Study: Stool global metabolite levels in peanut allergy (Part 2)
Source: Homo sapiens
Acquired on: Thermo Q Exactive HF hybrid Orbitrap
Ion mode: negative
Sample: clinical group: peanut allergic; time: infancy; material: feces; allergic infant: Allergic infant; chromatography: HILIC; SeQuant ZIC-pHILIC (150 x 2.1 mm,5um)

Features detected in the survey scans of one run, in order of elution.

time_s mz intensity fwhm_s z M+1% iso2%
203 391.286 4.1e6 13 1 19 3
203 311.023 1.9e6 14 1 12 4
203 305.124 1.7e6 14 2 24 -
203 254.062 8.2e5 12 2 27 -
205 253.065 1.6e7 12 2 20 -
205 247.083 6.0e5 14 2 26 -
207 234.110 5.7e7 14 2 27 -
207 199.076 1.5e7 14 1 9 -
207 199.070 1.2e7 10 2 15 -
207 469.226 2.7e6 12 1 27 -
207 287.161 1.6e6 14 1 13 -
207 164.977 5.6e5 12 - - -
207 93.033 4.9e5 15 - - -
207 200.068 4.3e5 9 - - -
207 294.148 4.1e5 12 2 33 -
207 211.024 4.1e5 9 - - -
207 213.086 4.0e5 14 - - -
209 283.166 2.2e6 9 1 14 -
209 243.171 2.2e6 11 1 11 -
209 399.148 2.1e6 9 1 16 -
209 451.343 1.0e6 12 1 35 -
209 317.150 8.2e5 13 1 20 -
209 611.380 6.9e5 12 1 39 -
209 262.620 5.2e5 9 2 31 -
209 234.044 5.1e5 12 - - -
209 481.317 4.0e5 15 1 37 -
209 344.157 3.9e5 41 - - -
210 235.117 3.7e8 9 2 28 -
210 471.242 2.7e7 9 1 16 3
210 236.115 1.4e7 9 2 18 -
210 192.062 1.4e6 7 2 13 -
210 316.166 7.4e5 9 1 24 -
210 465.323 6.6e5 13 1 30 -
210 214.094 6.3e5 9 - - -
210 533.242 6.3e5 11 1 24 -
212 405.265 1.4e7 9 1 18 -
212 254.072 5.4e6 9 2 28 -
212 182.045 5.3e6 9 1 5 -
212 235.051 3.4e6 11 2 26 -
212 112.963 2.4e6 6 - - -
212 243.135 2.3e6 7 1 10 12
212 113.006 1.6e6 18 - - -
212 221.083 1.5e6 7 2 32 -
212 289.123 1.3e6 11 1 16 -
212 263.140 1.3e6 9 1 15 -
212 149.060 1.1e6 7 - - -
212 257.151 9.2e5 7 - - -
212 255.080 8.7e5 9 - - -
212 437.327 8.0e5 15 1 21 -
212 221.101 7.9e5 15 - - -
212 345.164 6.1e5 9 2 51 -
212 234.264 5.3e5 9 - - -
212 461.240 4.9e5 9 - - -
212 879.528 4.8e5 6 - - -
212 235.975 4.8e5 9 - - -
212 303.218 4.7e5 9 - - -
212 467.338 4.5e5 11 - - -
212 335.161 4.4e5 9 - - -
212 255.070 4.0e5 9 - - -
212 233.603 4.0e5 26 - - -
214 112.985 1.9e8 10 1 1 -
214 407.280 7.1e7 8 1 22 2
214 161.081 8.6e6 10 1 4 -
214 273.146 6.4e6 8 1 12 -
214 229.156 5.3e6 8 1 9 -
214 174.985 3.6e6 10 - - -
214 242.107 2.8e6 10 2 27 -
214 261.124 2.5e6 8 1 12 -
214 220.098 1.9e6 8 - - -
214 202.108 1.8e6 8 1 12 -
214 300.351 1.7e6 11 - - -
214 275.186 1.3e6 6 1 15 -
214 215.065 1.2e6 8 - - -
214 289.112 1.1e6 8 - - -
214 241.099 9.0e5 9 - - -
214 389.152 8.8e5 8 2 41 -
214 815.567 7.3e5 8 - - -
214 627.375 6.4e5 8 - - -
214 269.150 6.2e5 8 - - -
214 206.082 6.2e5 8 1 24 -
214 423.275 4.7e5 21 - - -
214 447.207 4.0e5 8 - - -
216 275.023 1.4e6 17 1 11 -
216 241.119 6.9e5 8 - - -
216 232.059 5.9e5 16 2 22 -
220 146.024 1.1e6 13 - - -
220 367.103 9.0e5 52 1 18 -
220 131.044 7.3e5 9 - - -
225 131.097 8.1e5 20 1 6 -
227 186.113 7.0e5 48 1 9 -
228 131.070 7.1e7 35 1 7 -
228 165.055 4.1e7 32 1 9 -
228 172.061 7.5e5 24 - - -
228 147.044 4.0e5 9 - - -
231 121.029 1.9e6 11 1 3 -
232 150.001 3.2e6 12 1 4 3
232 165.093 4.0e5 12 - - -
233 261.007 5.6e5 15 1 12 -
235 249.098 4.8e6 39 - - -
235 131.043 7.9e5 17 - - -
235 258.020 7.0e5 28 - - -
235 127.076 4.6e5 34 - - -
235 84.008 3.9e5 16 - - -
236 150.055 4.9e5 15 - - -
236 274.039 4.2e5 19 - - -
237 165.978 5.0e6 15 1 4 6
238 91.021 3.5e6 115 1 2 -
243 131.097 5.8e5 12 - - -
246 131.098 4.2e5 12 - - -
247 109.029 6.1e5 7 1 6 -
247 84.008 3.9e5 8 - - -
250 188.986 7.8e6 13 1 4 2
250 231.051 6.0e5 23 - - -
259 145.082 4.7e5 5 - - -
262 145.050 4.6e7 19 1 7 -
262 163.060 4.3e6 17 1 3 -
262 215.140 1.3e6 60 - - -
262 189.040 1.1e6 15 1 6 -
262 99.044 6.3e5 15 - - -
266 145.082 4.6e5 4 1 8 -
268 261.062 8.9e5 53 - - -
268 192.981 6.0e5 17 1 5 -
272 227.140 1.9e6 68 1 7 -
273 175.061 1.3e7 38 - - -
273 149.027 4.4e6 37 - - -
273 190.054 5.5e5 48 - - -
276 121.029 2.4e6 31 1 3 -
277 147.065 2.6e6 44 1 3 3
277 188.035 2.0e6 40 - - -
277 138.019 1.0e6 34 - - -
277 158.082 7.5e5 43 - - -
279 161.045 2.8e6 41 - - -
279 176.064 6.9e5 34 - - -
279 241.083 5.3e5 22 1 10 -
280 260.024 1.6e6 19 1 7 3
280 215.056 7.4e5 37 - - -
280 263.104 7.2e5 63 - - -
281 71.013 1.1e6 17 - - -
283 103.039 5.0e5 13 - - -
288 125.024 1.4e6 29 1 3 -
289 117.055 2.2e7 35 1 4 -
291 262.070 6.1e5 85 1 5 -
293 230.013 2.0e7 20 1 7 3
295 125.035 2.1e6 34 1 2 2
297 100.985 5.4e5 125 - - -
298 73.028 5.3e6 22 1 2 1
298 75.044 2.2e6 16 1 1 -
298 119.034 1.6e6 14 1 2 -
298 201.124 4.4e5 38 - - -
300 89.023 4.7e6 50 - - -
300 131.034 3.7e6 33 1 3 -
300 217.035 1.2e6 20 - - -
300 172.097 6.8e5 47 1 5 -
305 151.051 6.3e5 19 - - -
306 229.081 5.9e5 38 2 21 -
306 213.124 4.4e5 62 - - -
312 279.135 4.0e5 40 1 15 -
315 87.044 1.3e6 31 - - -
319 243.115 1.0e7 31 2 26 -
319 172.061 7.0e6 31 1 4 1
319 487.237 9.8e5 26 1 22 4
320 147.033 5.7e5 10 - - -
322 227.997 4.8e5 19 1 8 -
323 231.135 3.3e6 38 1 6 -
325 247.544 4.0e5 44 - - -
330 303.126 1.5e6 24 1 18 -
330 197.067 5.2e5 23 - - -
330 349.131 4.5e5 21 1 15 -
330 246.008 3.9e5 17 1 11 -
331 147.065 8.9e7 33 1 7 1
331 122.024 3.6e6 27 - - -
331 178.046 7.9e5 28 - - -
335 87.008 4.8e6 6 - - -
335 147.034 1.0e6 9 1 6 -
335 193.071 8.2e5 24 1 10 -
335 147.099 6.3e5 12 - - -
336 147.097 8.0e5 24 - - -
337 147.033 1.0e6 21 1 6 -
339 236.093 5.9e5 32 - - -
340 204.066 3.5e7 24 1 11 -
340 195.052 6.8e6 33 - - -
340 166.017 4.5e6 20 1 2 3
340 309.119 4.1e5 21 - - -
340 362.077 3.9e5 23 - - -
342 391.112 7.3e5 29 1 15 -
342 366.119 4.3e5 16 - - -
343 87.008 8.7e6 9 - - -
343 143.034 5.7e6 27 1 4 -
343 161.009 1.9e6 19 1 9 -
345 317.105 4.5e5 20 1 9 -
349 161.045 2.5e8 30 1 7 1
349 173.045 5.7e6 19 1 4 -
349 323.098 3.8e6 23 1 11 3
349 357.105 1.4e6 23 - - -
349 277.119 7.8e5 45 1 16 -
349 223.046 7.7e5 30 1 10 -
349 164.985 4.9e5 22 - - -
351 111.019 7.1e6 17 1 2 -
356 161.082 2.6e6 22 - - -
357 165.041 1.7e7 17 1 4 1
